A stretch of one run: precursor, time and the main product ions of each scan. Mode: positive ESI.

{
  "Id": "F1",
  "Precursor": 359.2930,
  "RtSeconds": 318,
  "mz_values": [69.071, 80.054, 84.090, 91.055, 93.069, 95.091, 97.068, 99.076, 107.086, 108.091, 109.103, 110.105, 111.081, 129.102, 135.119, 136.120, 153.128, 154.134, 171.139, 172.147, 201.076, 203.115, 211.048, 244.063, 260.183, 260.769, 356.364, 357.255],
  "intensity_values": [81, 51, 33, 65, 174, 106, 135, 46, 310, 35, 234, 53, 157, 35, 343, 90, 999, 46, 162, 51, 39, 44, 49, 53, 46, 37, 40, 37]
}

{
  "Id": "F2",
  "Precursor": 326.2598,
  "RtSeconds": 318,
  "mz_values": [148.082, 159.068, 160.076, 162.064, 168.086, 172.077, 173.079, 174.093, 184.079, 185.089, 186.094, 187.093, 188.044, 198.093, 199.088, 200.103, 201.124, 202.090, 214.124, 225.109, 239.149, 242.165, 255.190, 256.171, 294.199, 296.203, 310.264, 324.237],
  "intensity_values": [82, 792, 179, 69, 79, 999, 431, 66, 302, 198, 264, 97, 66, 525, 88, 267, 66, 63, 66, 107, 75, 141, 72, 166, 66, 66, 69, 993]
}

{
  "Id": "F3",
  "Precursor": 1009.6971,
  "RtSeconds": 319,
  "mz_values": [97.063, 111.044, 129.057, 135.119, 147.067, 153.130, 154.133, 171.141, 172.142, 189.151, 190.153, 239.094, 257.109, 275.116, 293.126, 341.272, 342.272, 359.281, 360.286],
  "intensity_values": [33, 27, 28, 105, 36, 595, 74, 999, 160, 352, 58, 87, 52, 44, 103, 139, 45, 180, 37]
}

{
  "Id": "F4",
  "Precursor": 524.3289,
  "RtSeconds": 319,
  "mz_values": [71.050, 116.987, 135.116, 146.990, 153.126, 154.132, 171.138, 172.030, 172.131, 177.006, 198.078, 203.097, 207.025, 211.134, 263.124, 270.104, 287.114, 299.112, 317.128, 332.136, 355.210, 357.190, 373.149, 381.263, 382.266, 392.175, 409.168, 415.254],
  "intensity_values": [82, 88, 61, 63, 326, 139, 200, 61, 65, 57, 69, 61, 67, 573, 96, 73, 69, 67, 131, 71, 59, 585, 61, 999, 67, 67, 73, 84]
}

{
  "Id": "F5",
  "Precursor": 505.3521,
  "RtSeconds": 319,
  "mz_values": [93.069, 95.084, 97.066, 107.086, 109.101, 111.121, 115.078, 135.119, 136.122, 153.130, 154.128, 171.140, 172.144, 189.144],
  "intensity_values": [23, 34, 40, 68, 42, 64, 27, 213, 37, 999, 82, 452, 42, 21]
}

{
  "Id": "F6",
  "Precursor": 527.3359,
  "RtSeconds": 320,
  "mz_values": [123.118, 142.999, 162.055, 169.050, 183.104, 187.055, 203.101, 211.132, 212.135, 221.110, 246.029, 247.982, 251.012, 263.137, 282.253, 297.273, 313.111, 315.179, 331.080, 332.229, 357.191, 358.195, 373.236, 381.264, 382.255, 383.269, 385.200, 415.237],
  "intensity_values": [38, 51, 34, 38, 37, 95, 37, 999, 187, 39, 51, 55, 41, 58, 56, 39, 37, 44, 65, 38, 632, 154, 42, 613, 133, 55, 35, 37]
}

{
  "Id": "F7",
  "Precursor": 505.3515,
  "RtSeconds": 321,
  "mz_values": [69.071, 81.067, 87.079, 93.070, 94.078, 95.086, 97.065, 98.070, 99.082, 107.084, 111.074, 111.121, 113.091, 125.099, 135.119, 136.127, 140.080, 142.056, 153.129, 154.131, 155.089, 163.153, 164.156, 171.140, 172.142, 196.860, 203.015, 421.223],
  "intensity_values": [54, 64, 41, 47, 45, 39, 58, 54, 43, 236, 37, 114, 38, 41, 350, 39, 41, 41, 999, 114, 46, 77, 39, 601, 61, 47, 54, 49]
}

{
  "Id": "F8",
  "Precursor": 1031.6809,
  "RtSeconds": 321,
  "mz_values": [147.068, 165.096, 171.141, 189.147, 211.127, 357.192, 358.183, 359.282, 381.251, 382.279, 423.302, 471.260, 527.319, 528.325, 529.336, 546.954, 704.413, 717.362],
  "intensity_values": [51, 31, 42, 36, 41, 93, 38, 28, 99, 32, 32, 27, 999, 154, 102, 34, 36, 27]
}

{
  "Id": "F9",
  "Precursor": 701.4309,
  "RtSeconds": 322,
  "mz_values": [137.138, 153.016, 169.049, 179.141, 199.173, 201.085, 211.130, 212.133, 221.157, 230.128, 303.298, 315.107, 316.129, 333.119, 357.179, 363.182, 368.240, 383.201, 391.102, 402.222, 409.293, 410.288, 411.297, 503.252, 523.159, 555.360, 556.346, 556.795],
  "intensity_values": [94, 85, 94, 123, 100, 118, 173, 68, 103, 71, 65, 925, 65, 65, 141, 94, 88, 85, 71, 76, 999, 241, 91, 267, 106, 344, 173, 73]
}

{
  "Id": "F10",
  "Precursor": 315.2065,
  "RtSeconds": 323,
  "mz_values": [110.959, 146.057, 147.072, 159.073, 160.073, 169.083, 170.094, 172.085, 174.064, 175.064, 176.069, 186.048, 187.102, 188.070, 189.077, 199.092, 200.070, 201.085, 202.095, 204.097, 209.090, 216.106, 222.068, 244.132, 250.094, 260.059, 273.172, 313.241],
  "intensity_values": [98, 284, 173, 258, 147, 93, 320, 111, 173, 999, 329, 138, 98, 391, 244, 133, 133, 115, 111, 115, 120, 98, 102, 164, 115, 275, 120, 666]
}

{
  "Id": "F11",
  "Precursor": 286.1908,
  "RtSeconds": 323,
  "mz_values": [86.095, 116.051, 130.066, 133.049, 142.063, 146.057, 147.071, 160.073, 161.051, 174.053, 175.064, 176.066, 186.057, 187.057, 188.069, 189.079, 189.911, 198.086, 199.065, 201.082, 202.089, 203.087, 222.125, 244.132, 284.332],
  "intensity_values": [69, 88, 58, 82, 99, 66, 93, 66, 69, 398, 730, 211, 999, 159, 469, 69, 80, 74, 102, 104, 63, 60, 63, 93, 222]
}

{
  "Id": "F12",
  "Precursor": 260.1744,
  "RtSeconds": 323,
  "mz_values": [103.055, 133.049, 146.062, 147.065, 162.055, 174.059, 174.873, 175.065, 176.071, 186.054, 188.074, 189.075, 199.074, 202.085, 202.180],
  "intensity_values": [129, 172, 354, 515, 172, 129, 81, 999, 403, 328, 483, 161, 177, 113, 129]
}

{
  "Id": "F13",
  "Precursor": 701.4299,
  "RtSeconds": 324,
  "mz_values": [169.047, 174.994, 181.162, 187.058, 211.141, 212.135, 216.134, 229.070, 239.165, 253.084, 286.142, 287.167, 315.108, 316.113, 333.125, 357.186, 409.292, 410.290, 474.822, 478.370, 502.805, 503.241, 504.243, 531.268, 555.346, 556.351, 658.087, 668.000],
  "intensity_values": [148, 45, 104, 47, 74, 96, 47, 63, 92, 74, 45, 55, 586, 66, 104, 167, 999, 190, 55, 58, 48, 254, 50, 106, 254, 106, 50, 45]
}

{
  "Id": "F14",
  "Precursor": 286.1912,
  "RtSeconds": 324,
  "mz_values": [130.059, 146.066, 147.067, 150.082, 153.127, 156.178, 173.076, 174.059, 175.065, 176.066, 177.065, 186.056, 187.063, 188.074, 189.082, 198.099, 200.082, 201.085, 244.142, 284.327],
  "intensity_values": [50, 149, 99, 62, 62, 59, 87, 69, 855, 121, 64, 999, 164, 300, 42, 102, 92, 62, 67, 211]
}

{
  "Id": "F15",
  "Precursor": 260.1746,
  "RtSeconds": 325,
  "mz_values": [146.045, 147.067, 161.099, 175.068, 176.067, 186.052, 188.074, 189.068, 258.171],
  "intensity_values": [280, 175, 298, 999, 526, 456, 535, 324, 184]
}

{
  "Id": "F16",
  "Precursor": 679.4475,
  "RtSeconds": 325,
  "mz_values": [83.082, 85.031, 115.078, 129.061, 135.119, 136.125, 147.066, 153.052, 153.128, 154.132, 157.050, 163.149, 164.151, 171.065, 171.140, 181.161, 182.158, 183.074, 189.149, 199.068, 199.170, 200.171, 201.081, 217.179, 239.092, 257.104, 275.108, 293.125],
  "intensity_values": [59, 72, 47, 50, 217, 52, 64, 95, 999, 112, 84, 504, 83, 86, 733, 732, 97, 49, 69, 46, 821, 73, 69, 60, 199, 145, 114, 177]
}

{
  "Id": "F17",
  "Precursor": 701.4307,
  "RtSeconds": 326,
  "mz_values": [85.030, 129.072, 170.042, 182.992, 211.134, 239.164, 263.042, 299.105, 315.106, 316.113, 317.115, 331.131, 333.115, 337.126, 357.175, 359.196, 377.111, 391.142, 409.179, 409.293, 410.298, 411.306, 428.276, 503.245, 504.246, 531.272, 555.342, 556.348],
  "intensity_values": [50, 50, 58, 44, 284, 87, 142, 64, 999, 107, 88, 52, 146, 66, 47, 46, 46, 55, 66, 845, 311, 53, 56, 236, 70, 67, 451, 69]
}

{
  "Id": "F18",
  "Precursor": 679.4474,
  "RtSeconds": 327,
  "mz_values": [85.029, 95.082, 97.099, 111.048, 113.093, 123.120, 129.059, 135.118, 139.041, 147.067, 153.059, 153.129, 154.131, 163.150, 164.158, 171.065, 171.139, 172.143, 181.160, 182.166, 189.152, 199.169, 200.173, 217.180, 239.092, 257.104, 275.116, 293.122],
  "intensity_values": [129, 150, 79, 135, 65, 72, 88, 159, 59, 99, 119, 855, 76, 537, 76, 88, 874, 128, 999, 82, 108, 845, 102, 72, 258, 72, 99, 170]
}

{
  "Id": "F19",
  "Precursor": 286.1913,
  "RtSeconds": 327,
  "mz_values": [116.051, 119.071, 139.026, 142.063, 146.063, 147.071, 161.050, 162.063, 174.053, 175.062, 176.069, 184.071, 185.084, 185.978, 186.058, 187.058, 188.069, 196.073, 198.095, 199.065, 200.074, 201.076, 202.089, 284.333],
  "intensity_values": [68, 57, 52, 51, 159, 128, 47, 42, 49, 475, 54, 51, 49, 37, 999, 64, 98, 44, 39, 44, 46, 34, 66, 108]
}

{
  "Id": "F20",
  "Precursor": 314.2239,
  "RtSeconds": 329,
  "mz_values": [116.959, 119.078, 146.068, 147.063, 158.064, 159.067, 175.067, 176.074, 186.053, 187.066, 188.075, 189.077, 200.083, 202.089, 224.057, 260.054, 270.177, 273.203, 296.334, 312.200],
  "intensity_values": [186, 179, 192, 243, 122, 186, 999, 314, 884, 211, 135, 307, 179, 135, 154, 179, 122, 135, 83, 288]
}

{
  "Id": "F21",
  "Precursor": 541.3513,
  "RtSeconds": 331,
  "mz_values": [135.086, 159.003, 166.162, 169.050, 186.057, 187.060, 189.165, 198.068, 204.151, 207.122, 211.135, 225.148, 229.123, 235.144, 247.169, 278.241, 283.253, 340.325, 357.200, 366.347, 371.205, 379.094, 395.277, 396.287, 407.184, 450.245, 487.277, 497.261],
  "intensity_values": [211, 273, 164, 219, 172, 437, 195, 203, 180, 226, 468, 203, 203, 195, 148, 156, 257, 257, 250, 195, 312, 156, 999, 328, 164, 156, 343, 343]
}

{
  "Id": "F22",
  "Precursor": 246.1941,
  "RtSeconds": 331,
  "mz_values": [159.083, 172.063, 215.142, 216.135, 217.147, 230.156, 231.165, 232.172, 233.076, 243.893],
  "intensity_values": [176, 97, 128, 152, 73, 999, 447, 82, 94, 58]
}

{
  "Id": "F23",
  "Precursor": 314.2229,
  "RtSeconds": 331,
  "mz_values": [90.036, 121.104, 146.056, 151.161, 161.059, 168.090, 170.061, 174.056, 175.064, 176.066, 186.055, 187.093, 188.075, 188.140, 189.075, 190.086, 197.083, 200.074, 201.085, 202.083, 203.060, 216.040, 217.109, 252.225, 273.013, 296.330, 312.201],
  "intensity_values": [261, 227, 341, 238, 375, 295, 397, 375, 840, 522, 999, 375, 670, 454, 500, 375, 341, 738, 397, 647, 307, 238, 227, 238, 261, 397, 386]
}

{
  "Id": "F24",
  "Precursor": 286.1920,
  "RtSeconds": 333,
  "mz_values": [111.120, 145.049, 146.066, 147.070, 159.069, 162.055, 175.068, 176.069, 186.057, 187.060, 188.074, 198.086, 200.082, 201.084, 202.089, 203.096, 214.077, 284.197, 284.326],
  "intensity_values": [83, 53, 141, 159, 86, 66, 408, 111, 999, 116, 202, 53, 119, 73, 66, 61, 76, 76, 68]
}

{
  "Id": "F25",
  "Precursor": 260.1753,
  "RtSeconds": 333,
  "mz_values": [146.062, 147.075, 160.041, 174.084, 175.065, 186.056, 187.066, 188.077, 190.086, 258.150],
  "intensity_values": [250, 259, 327, 317, 999, 269, 221, 221, 230, 451]
}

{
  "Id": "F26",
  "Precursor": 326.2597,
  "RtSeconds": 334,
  "mz_values": [98.981, 129.029, 158.060, 159.062, 167.017, 168.078, 169.083, 172.078, 173.085, 175.061, 184.079, 185.081, 186.097, 190.030, 196.073, 198.095, 199.063, 204.260, 206.031, 210.086, 231.124, 286.217, 289.143, 324.242],
  "intensity_values": [151, 270, 138, 270, 113, 126, 176, 999, 151, 126, 754, 327, 333, 314, 132, 327, 232, 119, 214, 170, 151, 145, 151, 170]
}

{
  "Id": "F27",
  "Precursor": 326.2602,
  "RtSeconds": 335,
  "mz_values": [79.053, 133.020, 158.064, 159.069, 172.077, 173.079, 184.079, 185.082, 186.086, 190.025, 198.093, 201.003, 204.097, 231.100, 235.095, 241.015, 245.109, 263.110, 271.127, 273.140, 294.318, 311.781, 324.227],
  "intensity_values": [70, 104, 58, 659, 172, 101, 754, 999, 52, 77, 307, 89, 86, 86, 67, 58, 120, 70, 101, 227, 70, 61, 98]
}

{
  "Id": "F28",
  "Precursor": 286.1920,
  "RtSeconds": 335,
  "mz_values": [130.074, 133.056, 146.063, 147.067, 160.073, 162.055, 171.053, 172.075, 174.059, 175.063, 176.081, 184.067, 186.056, 187.058, 188.072, 189.086, 199.065, 200.078, 201.076, 202.089, 204.106, 214.133, 215.965, 229.104, 284.248, 284.337],
  "intensity_values": [93, 59, 124, 113, 71, 144, 73, 135, 76, 920, 62, 65, 999, 135, 71, 68, 87, 175, 102, 90, 56, 102, 73, 56, 82, 183]
}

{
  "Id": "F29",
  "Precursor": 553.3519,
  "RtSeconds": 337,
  "mz_values": [85.028, 169.046, 187.062, 201.013, 203.024, 211.135, 212.131, 228.083, 237.146, 245.040, 270.282, 285.130, 287.114, 297.246, 312.198, 321.227, 329.111, 357.190, 358.204, 383.214, 391.172, 407.279, 408.278, 409.294, 410.174, 410.303, 442.007, 493.290],
  "intensity_values": [38, 110, 124, 42, 49, 577, 49, 37, 48, 34, 35, 51, 38, 39, 60, 63, 37, 752, 148, 38, 37, 999, 117, 90, 56, 38, 49, 41]
}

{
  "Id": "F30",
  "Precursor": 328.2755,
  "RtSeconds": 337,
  "mz_values": [145.057, 158.064, 159.072, 160.074, 161.075, 163.030, 171.037, 172.077, 173.078, 183.070, 184.076, 185.083, 186.101, 187.049, 199.102, 203.029, 212.096, 215.067, 222.116, 241.114, 245.114, 253.112, 270.157, 271.118, 289.137, 308.806, 326.248, 326.379],
  "intensity_values": [42, 48, 235, 90, 40, 52, 53, 393, 63, 43, 451, 340, 60, 58, 47, 47, 42, 52, 53, 42, 47, 42, 48, 57, 53, 50, 999, 123]
}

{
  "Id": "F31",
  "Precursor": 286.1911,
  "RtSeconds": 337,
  "mz_values": [95.088, 114.969, 118.065, 146.062, 147.122, 148.074, 167.010, 174.055, 175.068, 176.070, 184.080, 185.093, 186.058, 187.060, 188.068, 189.121, 200.077, 201.085, 202.090, 215.086, 216.101, 240.136, 258.182, 284.248, 284.331],
  "intensity_values": [109, 98, 135, 131, 146, 120, 75, 120, 560, 214, 90, 90, 999, 364, 225, 146, 158, 101, 180, 90, 124, 71, 83, 109, 421]
}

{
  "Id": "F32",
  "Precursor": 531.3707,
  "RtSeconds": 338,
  "mz_values": [81.072, 93.073, 95.086, 97.100, 115.078, 133.103, 135.116, 137.135, 143.108, 153.127, 154.124, 155.143, 159.067, 161.134, 162.134, 163.147, 171.139, 172.143, 179.146, 181.161, 182.165, 199.177, 216.172, 272.214, 289.007, 314.082, 350.182, 435.266],
  "intensity_values": [62, 101, 207, 64, 62, 115, 477, 268, 68, 999, 103, 195, 62, 360, 175, 441, 334, 117, 399, 173, 72, 115, 75, 60, 81, 62, 75, 79]
}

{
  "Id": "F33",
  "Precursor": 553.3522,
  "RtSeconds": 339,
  "mz_values": [89.059, 129.058, 169.052, 171.137, 172.080, 187.063, 199.182, 211.133, 212.142, 233.116, 237.143, 239.160, 246.148, 271.132, 296.093, 328.291, 340.199, 357.196, 383.204, 385.225, 386.226, 407.277, 408.278, 409.290, 410.307, 465.232, 466.250, 550.626],
  "intensity_values": [149, 111, 207, 142, 80, 115, 122, 965, 103, 100, 184, 314, 122, 122, 142, 107, 103, 670, 463, 176, 88, 670, 149, 999, 92, 88, 84, 180]
}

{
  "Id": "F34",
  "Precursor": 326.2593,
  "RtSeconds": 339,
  "mz_values": [110.979, 130.068, 146.057, 159.068, 160.098, 168.082, 171.037, 172.075, 173.085, 184.079, 185.082, 186.089, 198.086, 201.114, 210.123, 212.105, 213.127, 214.115, 221.044, 230.225, 240.165, 245.119, 256.168, 270.964, 272.119, 273.135],
  "intensity_values": [98, 129, 160, 799, 213, 209, 107, 426, 147, 999, 377, 257, 147, 142, 182, 111, 93, 111, 98, 98, 93, 164, 147, 120, 142, 84]
}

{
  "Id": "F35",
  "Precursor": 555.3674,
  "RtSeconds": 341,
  "mz_values": [143.022, 210.077, 211.134, 212.136, 221.034, 229.143, 239.164, 240.165, 257.179, 260.162, 284.162, 297.279, 314.097, 318.173, 329.244, 345.191, 357.190, 358.196, 385.222, 407.288, 409.297, 410.311, 424.220, 528.142, 535.374, 536.318, 537.691, 553.338],
  "intensity_values": [69, 79, 466, 98, 66, 69, 343, 85, 91, 66, 91, 69, 167, 66, 148, 120, 715, 192, 107, 211, 999, 198, 79, 129, 72, 69, 104, 249]
}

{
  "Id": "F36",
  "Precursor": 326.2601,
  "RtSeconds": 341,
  "mz_values": [95.020, 120.047, 130.055, 138.036, 144.061, 155.081, 158.061, 159.074, 160.077, 168.079, 172.078, 173.084, 184.074, 185.086, 186.092, 186.231, 198.092, 199.101, 204.042, 221.100, 224.994, 241.085, 249.067, 249.147, 310.275],
  "intensity_values": [83, 66, 93, 79, 66, 109, 146, 788, 99, 142, 546, 331, 999, 357, 185, 215, 175, 93, 63, 69, 132, 66, 99, 162, 76]
}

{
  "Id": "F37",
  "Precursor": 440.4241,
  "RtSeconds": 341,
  "mz_values": [203.096, 239.247, 283.266, 284.252, 300.293, 311.287, 340.328, 341.066, 341.328, 342.319, 360.224, 384.362],
  "intensity_values": [137, 142, 558, 75, 171, 146, 999, 54, 537, 154, 92, 87]
}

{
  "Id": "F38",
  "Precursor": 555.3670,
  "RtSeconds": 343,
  "mz_values": [161.131, 169.047, 182.053, 185.093, 187.058, 203.023, 211.132, 239.162, 240.163, 252.174, 268.180, 313.093, 338.356, 354.354, 357.188, 358.184, 383.200, 385.227, 402.183, 409.290, 410.296, 411.214, 412.209, 438.235, 451.278, 493.189, 514.303, 553.344],
  "intensity_values": [64, 92, 72, 92, 78, 72, 912, 344, 75, 72, 84, 118, 78, 104, 785, 139, 81, 306, 69, 999, 107, 240, 95, 66, 78, 95, 78, 78]
}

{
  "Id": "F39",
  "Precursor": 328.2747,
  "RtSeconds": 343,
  "mz_values": [83.052, 121.049, 147.121, 153.016, 158.063, 159.071, 172.074, 172.959, 173.110, 182.061, 184.074, 185.088, 186.222, 188.070, 203.032, 228.123, 249.137, 255.094, 273.118, 291.145, 311.297, 312.288, 313.155, 326.249, 326.379],
  "intensity_values": [80, 58, 94, 78, 75, 377, 283, 69, 53, 58, 180, 75, 69, 130, 58, 56, 61, 78, 69, 58, 53, 72, 67, 999, 144]
}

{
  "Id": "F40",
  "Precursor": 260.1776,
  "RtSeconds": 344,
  "mz_values": [104.073, 119.078, 134.102, 146.056, 148.074, 159.067, 165.046, 175.065, 186.053, 188.075, 189.077, 230.147, 244.172, 258.174],
  "intensity_values": [176, 189, 131, 235, 137, 209, 242, 999, 196, 581, 157, 202, 307, 209]
}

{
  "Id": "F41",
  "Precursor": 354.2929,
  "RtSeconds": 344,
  "mz_values": [85.027, 159.069, 172.078, 173.082, 185.084, 186.089, 213.118, 240.135, 335.980, 337.278, 352.267],
  "intensity_values": [193, 451, 999, 141, 200, 289, 148, 215, 222, 148, 873]
}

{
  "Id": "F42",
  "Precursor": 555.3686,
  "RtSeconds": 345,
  "mz_values": [85.027, 163.144, 186.100, 187.057, 211.129, 213.136, 239.167, 240.165, 267.189, 269.172, 274.162, 290.188, 305.132, 312.276, 314.127, 315.936, 354.344, 357.188, 358.185, 385.217, 386.213, 391.290, 409.290, 410.295, 411.206, 413.224, 465.258, 539.339],
  "intensity_values": [74, 63, 56, 107, 755, 125, 286, 63, 63, 72, 63, 84, 58, 65, 60, 56, 56, 611, 197, 260, 65, 72, 999, 253, 153, 65, 72, 67]
}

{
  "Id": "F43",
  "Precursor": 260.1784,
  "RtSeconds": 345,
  "mz_values": [130.073, 147.068, 159.075, 175.068, 176.101, 186.059, 188.070, 192.068, 200.109, 202.107, 244.173, 245.179, 258.145],
  "intensity_values": [223, 615, 161, 999, 192, 277, 315, 200, 161, 169, 292, 184, 246]
}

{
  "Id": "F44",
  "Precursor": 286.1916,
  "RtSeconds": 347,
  "mz_values": [98.987, 104.047, 120.040, 135.056, 146.058, 147.066, 160.081, 162.055, 174.059, 175.064, 177.065, 184.076, 186.057, 187.067, 188.070, 190.086, 200.070, 201.079, 202.098, 214.087, 215.086, 226.114, 284.336],
  "intensity_values": [69, 69, 62, 65, 93, 153, 76, 93, 55, 999, 57, 84, 784, 96, 206, 62, 96, 100, 76, 79, 57, 57, 65]
}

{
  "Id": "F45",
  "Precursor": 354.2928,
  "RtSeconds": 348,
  "mz_values": [156.083, 159.067, 160.079, 170.995, 172.080, 172.959, 174.067, 174.985, 176.058, 184.081, 186.098, 228.140, 242.155, 273.056, 273.741, 289.809, 352.264],
  "intensity_values": [169, 306, 180, 142, 999, 208, 120, 169, 104, 208, 164, 142, 169, 175, 175, 191, 956]
}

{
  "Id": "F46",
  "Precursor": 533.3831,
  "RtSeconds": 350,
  "mz_values": [83.086, 95.086, 96.092, 97.064, 99.076, 107.087, 108.068, 110.108, 121.104, 125.099, 135.118, 139.884, 153.129, 154.137, 157.130, 163.149, 164.151, 171.140, 172.142, 181.160, 182.161, 199.169, 200.175, 201.827, 204.179, 244.970, 311.253, 426.797],
  "intensity_values": [106, 88, 25, 27, 32, 83, 23, 21, 78, 27, 224, 21, 999, 55, 48, 576, 99, 388, 30, 610, 82, 415, 76, 23, 29, 21, 24, 27]
}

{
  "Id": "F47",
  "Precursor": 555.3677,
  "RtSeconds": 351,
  "mz_values": [173.102, 178.068, 187.067, 196.046, 202.117, 211.132, 212.140, 239.161, 240.165, 244.172, 253.168, 271.195, 274.142, 283.271, 289.755, 306.135, 339.166, 357.191, 358.191, 381.207, 385.217, 385.713, 386.229, 409.297, 410.308, 412.303, 455.128, 553.337],
  "intensity_values": [45, 53, 45, 53, 58, 596, 57, 236, 52, 48, 48, 57, 65, 110, 58, 52, 65, 999, 167, 40, 320, 40, 127, 891, 148, 50, 45, 43]
}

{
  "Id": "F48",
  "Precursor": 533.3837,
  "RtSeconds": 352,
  "mz_values": [83.084, 85.027, 85.104, 93.067, 95.088, 97.065, 107.084, 111.107, 112.123, 121.109, 125.096, 129.094, 135.118, 136.118, 153.129, 154.133, 157.120, 163.147, 164.151, 171.137, 181.161, 182.170, 199.172, 200.173, 221.167, 276.140, 311.267, 478.300],
  "intensity_values": [44, 61, 39, 116, 77, 103, 83, 128, 49, 77, 46, 102, 433, 71, 999, 67, 58, 575, 42, 327, 839, 46, 517, 62, 52, 48, 44, 42]
}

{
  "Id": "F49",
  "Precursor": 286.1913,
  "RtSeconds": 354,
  "mz_values": [130.066, 146.061, 147.067, 162.063, 167.067, 170.079, 174.051, 175.064, 176.071, 186.056, 187.063, 188.065, 189.086, 194.061, 197.092, 200.079, 201.074, 202.080, 214.094, 216.125],
  "intensity_values": [104, 316, 143, 85, 91, 140, 111, 410, 98, 999, 104, 225, 68, 120, 107, 104, 94, 75, 94, 68]
}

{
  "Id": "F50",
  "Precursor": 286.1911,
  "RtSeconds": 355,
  "mz_values": [130.067, 132.051, 146.057, 147.067, 158.064, 159.043, 160.082, 172.080, 174.051, 175.070, 176.075, 183.070, 186.055, 187.058, 188.075, 189.086, 199.066, 201.085, 244.172],
  "intensity_values": [88, 75, 101, 69, 118, 69, 95, 65, 140, 483, 95, 91, 999, 127, 284, 104, 101, 82, 98]
}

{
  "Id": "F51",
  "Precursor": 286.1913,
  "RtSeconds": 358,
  "mz_values": [130.067, 132.051, 134.110, 142.064, 146.061, 147.069, 175.062, 176.070, 186.058, 187.063, 188.071, 189.077, 200.070, 201.076, 202.088, 214.096, 215.086, 216.144, 248.997, 284.334],
  "intensity_values": [125, 137, 114, 74, 157, 458, 999, 161, 752, 192, 576, 94, 94, 161, 125, 86, 125, 141, 211, 282]
}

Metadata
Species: Pseudomonas aeruginosa
Instrument: microTOF LC
Sample: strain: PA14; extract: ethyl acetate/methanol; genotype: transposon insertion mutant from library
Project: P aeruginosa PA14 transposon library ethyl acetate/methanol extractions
